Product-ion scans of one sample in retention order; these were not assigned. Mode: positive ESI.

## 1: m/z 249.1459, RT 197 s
(125.055,8) (134.080,5) (145.050,5) (155.075,11)
(163.028,7) (163.981,5) (171.090,8) (176.984,5)
(183.032,5) (189.075,6) (197.082,8) (199.031,5)
(201.072,8) (213.995,6) (215.163,6) (229.060,5)
(231.139,6) (249.149,100)

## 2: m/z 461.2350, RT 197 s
(87.049,7) (159.072,5) (181.043,5) (193.013,5)
(195.042,6) (210.947,5) (219.167,5) (221.001,5)
(284.032,7) (315.046,5) (325.160,5) (332.076,6)
(340.133,7) (359.152,9) (371.128,8) (375.092,4)
(377.092,6) (389.197,5) (396.031,4) (404.245,6)
(413.029,4) (415.193,5) (427.125,4) (441.314,4)
(453.751,8) (459.224,10) (459.304,7) (461.237,100)

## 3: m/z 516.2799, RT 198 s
(89.059,6) (109.000,8) (121.101,9) (171.015,7)
(193.159,6) (219.093,7) (243.101,9) (254.081,9)
(255.092,7) (282.012,7) (283.087,6) (307.122,10)
(316.112,7) (317.167,8) (320.679,7) (376.155,8)
(377.149,10) (380.102,8) (387.027,7) (433.274,7)
(446.070,9) (469.250,7) (481.907,10) (483.112,8)
(486.575,7) (496.259,8) (513.798,9) (516.281,100)

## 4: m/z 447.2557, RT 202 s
(143.118,6) (161.050,6) (223.022,5) (261.149,6)
(278.180,7) (289.075,6) (289.136,7) (305.085,5)
(305.198,5) (306.060,5) (308.118,6) (315.085,6)
(331.778,6) (346.893,7) (346.985,6) (350.245,6)
(366.113,5) (371.117,7) (400.025,6) (401.020,6)
(419.198,5) (440.032,7) (442.851,5) (444.769,8)
(444.979,5) (445.219,11) (445.410,5) (447.255,100)

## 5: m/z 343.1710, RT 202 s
(91.052,5) (97.063,6) (105.033,7) (109.068,6)
(125.096,11) (131.021,6) (133.033,5) (137.089,4)
(165.131,8) (173.004,5) (181.048,6) (185.128,6)
(186.984,5) (225.156,6) (235.047,5) (249.129,8)
(257.065,5) (260.064,9) (265.137,5) (268.105,5)
(285.192,6) (303.002,5) (315.933,4) (323.068,6)
(323.103,4) (325.168,7) (337.147,5) (343.171,100)

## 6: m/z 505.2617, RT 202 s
(81.069,5) (111.073,6) (120.089,5) (120.985,6)
(130.046,5) (133.027,5) (178.134,6) (181.048,4)
(181.077,7) (182.072,5) (197.053,5) (203.074,4)
(217.076,6) (259.014,5) (270.150,6) (320.049,7)
(321.129,5) (325.133,6) (331.192,5) (345.159,5)
(349.188,6) (383.125,7) (427.252,5) (457.155,5)
(470.269,6) (488.243,7) (503.221,10) (505.268,100)

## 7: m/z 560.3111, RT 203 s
(89.060,5) (134.090,8) (147.101,7) (151.083,8)
(151.111,9) (152.043,5) (162.991,6) (177.067,5)
(188.141,6) (191.058,5) (231.027,7) (272.022,6)
(278.973,6) (326.117,6) (327.055,5) (333.058,7)
(363.970,6) (379.101,7) (404.268,7) (439.163,8)
(473.165,6) (477.986,7) (517.007,6) (550.807,8)
(557.324,6) (557.828,8) (558.309,13) (560.310,100)

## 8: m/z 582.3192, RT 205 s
(89.059,5) (129.087,5) (169.067,5) (184.071,8)
(213.074,5) (219.091,5) (227.098,4) (243.091,5)
(271.130,6) (285.140,5) (300.080,7) (308.097,5)
(342.695,7) (399.128,5) (408.116,6) (430.681,5)
(436.059,5) (443.119,5) (501.014,5) (507.127,6)
(519.127,5) (522.006,4) (525.007,5) (560.128,6)
(572.839,5) (580.321,7) (580.365,6) (582.323,100)

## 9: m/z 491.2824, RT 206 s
(131.086,7) (133.086,8) (136.016,10) (151.033,6)
(193.135,9) (205.062,6) (215.062,6) (223.147,9)
(246.055,8) (247.131,6) (258.064,6) (275.034,6)
(275.124,8) (288.922,7) (315.050,8) (334.097,8)
(352.048,5) (386.973,10) (387.113,9) (387.227,9)
(391.999,7) (473.244,17) (474.234,5) (474.344,5)
(475.201,8) (477.333,6) (489.275,7) (491.282,100)

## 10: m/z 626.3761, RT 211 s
(89.056,5) (133.087,8) (135.085,4) (177.113,7)
(199.129,6) (221.140,6) (227.928,4) (243.158,3)
(246.917,4) (247.929,10) (248.920,7) (249.942,6)
(265.162,6) (265.946,6) (288.934,4) (290.929,4)
(331.948,8) (351.970,3) (414.962,4) (477.998,3)
(478.999,5) (540.003,7) (541.000,4) (541.021,4)
(623.032,100) (623.326,4) (624.035,42) (624.384,4)

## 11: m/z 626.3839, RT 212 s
(133.086,9) (177.119,5) (199.116,5) (204.981,5)
(221.137,9) (232.916,6) (238.082,3) (281.143,4)
(288.914,4) (289.983,4) (290.915,4) (296.056,4)
(332.961,5) (335.108,4) (392.981,4) (393.967,7)
(413.965,4) (417.961,4) (456.997,4) (477.994,7)
(539.996,4) (541.014,13) (606.358,4) (609.246,4)
(622.026,7) (623.032,100) (623.380,5) (624.030,18)

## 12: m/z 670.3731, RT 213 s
(89.060,8) (175.030,7) (184.071,12) (191.076,11)
(205.080,8) (207.082,9) (210.112,10) (221.054,9)
(226.782,14) (241.032,8) (243.025,8) (251.136,9)
(252.012,9) (257.174,9) (284.118,9) (309.689,7)
(322.092,8) (327.180,7) (357.126,12) (373.017,7)
(381.089,9) (420.902,7) (465.015,7) (493.098,7)
(506.124,7) (571.812,9) (659.883,10) (670.374,100)

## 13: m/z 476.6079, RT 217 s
(133.085,43) (144.075,100) (153.087,40) (161.008,38)
(166.098,36) (173.047,38) (174.071,36) (175.085,95)
(176.100,55) (187.031,36) (199.098,59) (202.115,55)
(225.042,45) (237.189,71) (262.024,48) (273.106,47)
(286.052,40) (333.111,41) (335.069,60) (339.160,50)
(346.955,45) (360.150,59) (398.093,45) (415.156,40)
(421.958,41) (422.081,52) (445.180,41) (459.086,38)

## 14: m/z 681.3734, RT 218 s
(107.045,6) (159.122,8) (203.053,6) (219.074,10)
(222.941,5) (245.086,8) (331.136,5) (333.081,8)
(359.127,5) (373.125,6) (389.151,5) (403.179,6)
(428.982,6) (446.017,5) (477.982,5) (515.025,5)
(517.738,5) (541.285,5) (564.568,6) (578.059,6)
(583.709,6) (585.720,7) (622.032,7) (663.251,7)
(664.214,9) (669.189,6) (679.338,6) (681.369,100)

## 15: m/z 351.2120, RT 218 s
(111.081,4) (123.112,3) (153.089,3) (163.072,3)
(175.033,4) (183.063,3) (205.124,2) (207.976,4)
(212.922,2) (221.043,3) (223.006,3) (227.020,3)
(251.106,3) (268.972,2) (278.130,3) (282.137,3)
(293.173,5) (295.009,4) (298.952,2) (331.188,3)
(333.205,6) (337.999,4) (349.161,4) (349.198,13)
(351.214,100)

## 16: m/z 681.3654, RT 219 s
(123.079,4) (205.049,6) (207.101,5) (245.073,4)
(277.020,5) (321.120,4) (351.177,4) (351.204,7)
(355.036,5) (386.126,4) (391.125,4) (397.919,6)
(403.131,4) (455.458,4) (474.119,5) (479.230,4)
(483.030,5) (520.155,5) (527.600,4) (557.195,4)
(585.584,5) (615.219,5) (624.026,5) (646.256,6)
(657.276,4) (673.356,5) (677.845,6) (681.368,100)

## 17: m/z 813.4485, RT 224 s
(87.046,3) (123.119,4) (133.091,4) (177.117,3)
(198.115,3) (259.030,3) (318.120,3) (336.098,3)
(354.110,3) (356.123,3) (356.910,3) (370.993,4)
(388.943,3) (391.228,5) (404.219,4) (454.103,3)
(465.565,3) (533.117,3) (593.185,3) (610.271,5)
(645.028,3) (690.908,4) (719.123,3) (743.815,3)
(766.369,3) (809.408,4) (811.469,5) (813.442,100)

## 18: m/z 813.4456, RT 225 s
(111.036,3) (183.064,3) (236.010,3) (294.886,3)
(343.097,3) (363.205,3) (367.161,3) (419.183,4)
(446.051,3) (471.227,4) (471.668,5) (509.171,3)
(511.532,3) (515.555,4) (522.517,5) (542.669,4)
(553.005,4) (555.307,3) (588.728,3) (609.064,3)
(626.384,3) (643.372,3) (648.379,3) (651.464,3)
(727.571,3) (734.191,4) (811.277,3) (813.449,100)

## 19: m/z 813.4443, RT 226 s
(133.086,5) (154.094,4) (177.129,4) (253.174,4)
(277.133,7) (294.015,4) (304.185,3) (329.061,3)
(333.159,4) (375.223,4) (379.058,5) (384.088,4)
(427.190,3) (444.078,4) (457.458,4) (475.214,5)
(497.262,5) (594.190,6) (626.768,4) (627.740,6)
(643.122,4) (644.038,3) (657.516,4) (667.057,4)
(668.042,5) (716.575,4) (797.268,4) (813.446,100)

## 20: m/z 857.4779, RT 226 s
(175.114,5) (231.043,4) (238.058,5) (275.080,4)
(303.037,4) (321.934,7) (327.977,4) (378.851,4)
(404.103,4) (412.011,4) (450.868,5) (461.250,5)
(466.245,4) (487.075,5) (541.171,5) (546.991,4)
(600.878,4) (615.159,4) (631.678,5) (643.215,6)
(658.038,4) (671.807,5) (740.023,5) (762.699,4)
(796.324,5) (851.365,5) (853.415,6) (857.471,100)

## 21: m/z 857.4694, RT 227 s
(147.055,3) (165.085,2) (215.057,3) (271.108,3)
(292.125,3) (315.026,3) (324.109,3) (411.815,3)
(498.955,3) (524.607,4) (556.154,3) (563.166,3)
(585.571,4) (608.122,3) (614.354,4) (637.977,3)
(644.389,3) (644.865,3) (661.966,3) (667.255,3)
(669.373,4) (717.744,4) (770.428,3) (816.134,3)
(821.000,3) (826.559,3) (855.452,4) (857.473,100)

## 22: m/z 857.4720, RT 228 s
(165.070,3) (327.057,3) (370.138,4) (418.073,4)
(452.108,5) (456.027,3) (458.815,4) (465.777,3)
(469.108,3) (503.550,3) (517.250,4) (536.536,3)
(575.202,3) (583.056,5) (589.927,3) (593.045,4)
(609.361,5) (621.225,4) (629.001,5) (632.305,4)
(659.252,4) (679.639,3) (701.660,5) (733.605,3)
(853.526,3) (854.537,5) (855.345,3) (857.474,100)

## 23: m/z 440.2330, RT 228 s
(87.036,7) (124.075,7) (165.977,6) (177.006,11)
(189.042,5) (191.061,5) (191.109,7) (205.069,6)
(215.131,19) (239.131,10) (241.127,11) (259.153,5)
(261.104,7) (281.072,6) (350.666,9) (352.176,7)
(363.935,8) (365.038,8) (365.159,10) (367.115,5)
(378.905,8) (401.199,8) (437.282,9) (437.707,9)
(438.140,7) (438.216,13) (438.291,5) (440.230,100)

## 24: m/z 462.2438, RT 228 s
(125.057,9) (132.063,6) (152.123,6) (161.125,8)
(175.078,8) (198.058,9) (202.901,6) (250.095,6)
(255.162,8) (258.935,7) (264.032,7) (281.089,7)
(286.954,6) (287.097,7) (298.008,9) (308.133,7)
(318.120,6) (371.248,6) (374.665,7) (407.210,7)
(416.128,7) (427.192,6) (433.202,7) (442.244,6)
(459.257,17) (459.743,11) (460.250,10) (462.243,100)

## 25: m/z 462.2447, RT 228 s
(89.061,3) (97.990,3) (139.038,4) (141.057,3)
(175.060,3) (177.108,3) (181.113,3) (201.110,3)
(211.147,4) (217.095,3) (225.147,3) (245.052,3)
(276.076,3) (311.336,3) (347.203,4) (395.487,3)
(415.035,5) (422.212,3) (431.253,3) (442.247,5)
(442.744,5) (453.219,4) (458.520,3) (459.244,12)
(459.275,8) (459.733,7) (460.257,6) (462.242,100)

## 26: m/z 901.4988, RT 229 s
(203.057,5) (215.126,3) (223.166,4) (277.146,6)
(295.093,4) (313.218,4) (359.160,3) (367.169,3)
(373.994,5) (381.017,3) (415.036,5) (441.217,5)
(448.939,4) (486.682,4) (528.749,5) (604.229,7)
(626.400,4) (642.979,4) (672.462,6) (676.762,4)
(705.176,4) (713.393,5) (717.723,4) (735.369,4)
(752.964,5) (754.418,4) (899.361,4) (901.505,100)

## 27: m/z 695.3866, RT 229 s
(180.074,8) (249.143,7) (265.024,7) (273.052,6)
(286.127,9) (291.014,13) (320.993,9) (369.956,9)
(379.080,6) (382.836,7) (402.092,9) (413.206,8)
(413.287,7) (418.185,11) (439.036,9) (447.333,6)
(453.175,6) (463.260,7) (463.875,8) (494.985,7)
(519.123,7) (541.878,7) (594.878,10) (608.988,10)
(622.039,20) (658.327,7) (693.389,7) (695.386,100)

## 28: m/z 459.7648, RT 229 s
(80.057,34) (89.061,34) (123.006,34) (125.096,43)
(175.090,60) (182.949,45) (189.106,35) (191.096,46)
(193.065,32) (197.110,41) (215.123,46) (278.974,30)
(285.132,37) (323.171,62) (339.037,40) (344.110,30)
(348.023,30) (348.084,32) (393.195,41) (393.228,33)
(400.249,37) (400.293,30) (401.357,34) (413.166,32)
(442.252,100) (445.231,32) (456.999,40) (457.242,40)

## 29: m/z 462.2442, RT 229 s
(102.058,4) (111.072,4) (121.076,4) (123.077,5)
(133.085,8) (151.077,7) (164.098,5) (171.034,4)
(177.105,6) (215.099,5) (215.127,11) (224.115,4)
(244.003,5) (285.108,11) (295.961,5) (337.109,4)
(352.165,4) (413.486,4) (420.120,4) (433.072,4)
(442.251,24) (449.236,5) (453.266,9) (455.319,6)
(459.238,21) (459.734,7) (460.255,16) (462.244,100)

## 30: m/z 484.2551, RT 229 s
(87.048,11) (123.046,12) (135.114,10) (163.032,15)
(165.064,8) (199.129,9) (215.127,12) (216.075,6)
(217.050,7) (245.066,7) (268.070,7) (275.001,7)
(293.131,6) (295.214,7) (351.982,7) (352.170,7)
(365.180,8) (372.139,9) (415.113,12) (433.265,7)
(445.261,7) (457.148,7) (461.167,7) (473.236,7)
(476.579,7) (481.259,13) (482.248,7) (484.251,100)

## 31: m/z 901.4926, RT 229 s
(167.076,6) (257.067,8) (278.140,8) (281.194,6)
(287.044,8) (337.111,8) (373.122,6) (377.388,6)
(411.098,6) (421.013,9) (431.982,7) (435.246,11)
(477.229,6) (503.178,6) (524.237,7) (541.660,6)
(561.134,9) (631.167,6) (650.720,8) (714.405,10)
(720.619,6) (785.229,6) (789.617,12) (864.176,7)
(868.959,7) (898.511,6) (898.560,7) (901.502,100)

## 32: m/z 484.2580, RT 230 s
(89.055,3) (133.080,4) (155.075,3) (172.106,5)
(219.133,3) (227.118,4) (243.066,3) (259.158,4)
(265.138,4) (285.051,4) (343.177,5) (398.218,5)
(403.086,3) (407.093,3) (410.177,4) (441.992,4)
(461.761,3) (463.249,3) (464.261,7) (465.003,3)
(473.255,6) (473.769,3) (476.962,4) (477.537,4)
(481.248,9) (481.750,12) (482.247,10) (484.255,100)

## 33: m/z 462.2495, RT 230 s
(87.045,8) (89.058,8) (97.100,5) (99.040,6)
(121.075,9) (123.127,5) (133.090,11) (177.113,8)
(189.080,7) (195.077,6) (215.122,6) (249.115,7)
(258.161,6) (259.156,10) (283.135,8) (327.169,8)
(364.978,7) (387.226,5) (388.911,7) (418.169,5)
(418.995,5) (451.258,6) (456.752,6) (459.235,9)
(459.737,14) (460.237,8) (460.520,5) (462.247,100)

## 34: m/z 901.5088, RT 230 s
(134.089,8) (184.003,9) (186.113,8) (276.055,8)
(305.173,8) (306.086,8) (372.905,10) (375.145,8)
(438.997,8) (451.109,11) (474.544,7) (495.590,8)
(501.144,7) (535.151,7) (554.283,11) (588.888,13)
(611.625,8) (710.544,11) (718.096,9) (724.591,11)
(737.016,11) (743.987,8) (745.095,7) (747.105,9)
(760.549,8) (881.047,8) (881.699,8) (901.503,100)

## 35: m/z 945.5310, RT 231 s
(227.161,6) (269.063,7) (274.044,7) (279.163,6)
(319.134,9) (326.146,6) (355.140,6) (384.200,6)
(392.199,7) (409.241,6) (520.849,8) (529.331,6)
(533.057,6) (537.528,8) (559.093,6) (603.114,7)
(646.971,6) (650.378,7) (688.772,7) (700.928,9)
(711.234,8) (817.603,8) (834.922,6) (847.205,6)
(903.884,6) (926.514,6) (942.361,6) (945.523,100)

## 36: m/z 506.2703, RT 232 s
(87.043,6) (89.057,7) (171.122,6) (205.968,6)
(215.108,6) (215.130,19) (220.055,7) (241.107,9)
(245.118,8) (251.088,8) (319.867,7) (339.005,7)
(351.164,8) (362.022,6) (382.074,6) (403.205,6)
(405.246,7) (418.228,9) (443.986,6) (479.278,7)
(495.786,7) (500.024,6) (503.225,10) (503.257,12)
(503.284,11) (503.761,7) (504.264,9) (506.268,100)

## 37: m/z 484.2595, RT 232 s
(89.061,5) (121.073,15) (160.993,6) (171.098,6)
(175.111,5) (177.110,5) (192.790,8) (203.131,7)
(210.129,6) (215.131,34) (216.126,6) (231.009,6)
(240.183,5) (241.145,6) (278.068,7) (303.165,6)
(321.122,6) (322.070,6) (325.134,9) (376.206,12)
(399.242,6) (417.189,7) (465.284,9) (475.301,5)
(481.261,8) (481.767,11) (482.250,11) (484.257,100)

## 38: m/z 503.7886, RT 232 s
(79.024,31) (89.059,34) (113.061,32) (125.106,25)
(127.079,25) (131.064,40) (133.085,26) (145.079,53)
(215.124,100) (219.071,29) (233.075,26) (267.110,26)
(274.981,41) (277.092,32) (321.662,30) (365.187,52)
(367.138,45) (412.045,41) (418.001,27) (418.232,75)
(429.734,27) (449.186,30) (457.058,35) (467.227,32)
(486.775,29) (500.775,31) (501.210,31) (501.256,49)

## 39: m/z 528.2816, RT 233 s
(133.081,9) (143.000,8) (145.089,5) (149.056,5)
(153.119,6) (156.072,8) (169.086,6) (203.114,7)
(209.078,6) (220.072,7) (246.989,6) (266.173,7)
(274.785,8) (277.097,6) (281.083,8) (286.086,11)
(299.137,8) (302.160,6) (337.114,10) (382.835,8)
(429.505,10) (451.039,6) (484.035,7) (517.768,8)
(525.281,13) (525.776,12) (526.765,6) (528.282,100)

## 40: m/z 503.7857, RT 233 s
(117.087,39) (133.085,56) (173.001,32) (174.024,28)
(177.111,49) (215.124,100) (283.184,33) (288.002,33)
(291.158,35) (299.017,40) (325.012,39) (330.169,34)
(332.067,33) (332.671,31) (337.176,30) (359.194,30)
(379.016,47) (392.074,33) (393.211,34) (415.468,47)
(420.239,32) (433.168,31) (442.526,31) (485.255,35)
(486.281,61) (501.180,42) (501.524,33) (502.231,43)

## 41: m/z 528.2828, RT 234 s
(89.062,3) (119.049,3) (123.052,3) (133.086,9)
(139.043,3) (162.010,3) (187.097,3) (196.103,2)
(198.122,3) (214.923,3) (215.126,10) (227.168,3)
(237.061,3) (365.177,3) (396.175,3) (432.764,3)
(442.246,4) (452.541,4) (471.096,3) (483.222,4)
(487.157,4) (508.285,10) (508.787,8) (525.266,15)
(525.308,9) (525.774,10) (526.280,5) (528.282,100)

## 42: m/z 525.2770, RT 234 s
(121.076,48) (133.085,65) (177.112,49) (187.117,37)
(203.099,34) (215.129,100) (233.069,46) (233.133,34)
(247.154,37) (252.078,34) (259.121,36) (304.184,41)
(352.067,33) (365.138,40) (398.722,46) (420.236,37)
(428.723,43) (440.719,33) (459.987,39) (464.722,34)
(486.265,67) (495.011,41) (495.295,48) (504.221,51)
(508.292,55) (508.778,35) (522.327,33) (523.212,36)

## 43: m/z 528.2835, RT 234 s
(89.058,8) (121.073,9) (133.088,3) (151.106,3)
(177.112,5) (215.131,13) (234.065,3) (303.182,4)
(304.187,3) (375.913,3) (398.753,3) (405.209,5)
(433.081,3) (433.814,3) (441.302,3) (458.009,3)
(477.875,3) (483.070,5) (503.318,5) (504.216,3)
(508.285,6) (508.783,3) (525.254,6) (525.286,4)
(525.782,16) (526.284,6) (526.773,10) (528.283,100)

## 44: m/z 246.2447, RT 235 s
(76.971,6) (77.009,6) (97.990,8) (129.032,9)
(162.017,7) (164.976,10) (169.002,6) (191.025,5)
(218.108,6) (225.092,5) (226.122,17) (228.897,7)
(229.124,5) (231.124,6) (246.243,100)

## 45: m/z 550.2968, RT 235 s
(89.060,9) (127.104,6) (142.951,6) (177.110,9)
(189.090,7) (205.035,7) (208.138,9) (213.138,7)
(215.128,11) (225.144,7) (229.021,6) (232.007,9)
(302.938,7) (336.046,7) (351.076,7) (356.180,6)
(359.009,8) (376.210,8) (398.725,6) (420.230,6)
(420.976,8) (507.276,11) (545.471,6) (547.232,8)
(547.311,39) (547.785,15) (548.277,7) (550.299,100)

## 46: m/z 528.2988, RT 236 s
(84.052,16) (87.043,15) (89.059,37) (103.063,17)
(121.073,17) (125.091,16) (131.065,15) (145.085,15)
(146.089,17) (165.098,27) (177.112,69) (189.143,15)
(205.092,15) (215.127,100) (216.113,15) (262.161,20)
(265.182,21) (305.160,17) (362.027,15) (480.301,15)
(499.756,20) (507.265,20) (511.195,17) (519.814,19)
(520.340,15) (525.308,27) (525.796,22) (526.272,25)

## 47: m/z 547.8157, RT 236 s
(133.088,86) (134.088,61) (177.111,84) (179.110,59)
(199.027,52) (215.127,95) (216.137,64) (225.079,75)
(227.087,70) (259.156,89) (269.080,80) (275.156,55)
(292.920,68) (300.942,57) (313.689,68) (325.093,64)
(365.227,52) (393.233,52) (398.708,68) (403.186,75)
(411.362,55) (428.027,55) (438.238,61) (466.246,68)
(490.087,61) (531.315,100) (531.791,61) (532.932,84)

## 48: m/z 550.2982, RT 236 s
(89.060,11) (133.087,4) (177.113,4) (180.082,3)
(185.103,4) (215.126,12) (218.136,4) (238.109,4)
(251.143,3) (259.153,4) (267.154,3) (370.128,3)
(382.050,4) (409.188,4) (437.266,4) (461.020,4)
(490.207,3) (496.110,3) (530.307,4) (530.822,3)
(530.861,3) (531.305,5) (539.800,4) (541.860,5)
(547.298,17) (547.789,7) (548.296,4) (550.297,100)

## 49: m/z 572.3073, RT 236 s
(152.108,4) (175.082,5) (215.128,10) (233.071,4)
(253.027,4) (282.165,4) (341.123,5) (344.948,6)
(397.110,4) (420.277,4) (437.024,5) (442.258,4)
(443.963,4) (465.259,4) (466.788,4) (484.017,5)
(497.116,4) (519.529,4) (550.656,4) (552.318,5)
(553.305,5) (553.819,4) (569.265,7) (569.303,13)
(569.801,13) (570.319,7) (570.348,7) (572.309,100)

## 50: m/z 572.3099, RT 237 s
(133.080,3) (177.114,6) (215.128,5) (229.155,2)
(261.098,2) (262.141,3) (343.040,2) (380.465,2)
(396.194,4) (418.910,2) (420.227,2) (477.580,2)
(497.277,2) (499.945,2) (504.980,2) (508.281,3)
(530.301,4) (542.098,2) (552.310,2) (552.812,4)
(553.336,2) (561.317,4) (563.780,2) (569.302,6)
(569.347,3) (569.793,5) (570.315,6) (572.307,100)

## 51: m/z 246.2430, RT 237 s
(106.085,7) (140.984,8) (167.008,7) (168.974,6)
(180.184,14) (203.023,5) (228.230,7) (229.234,6)
(236.134,8) (244.276,5) (246.245,100)
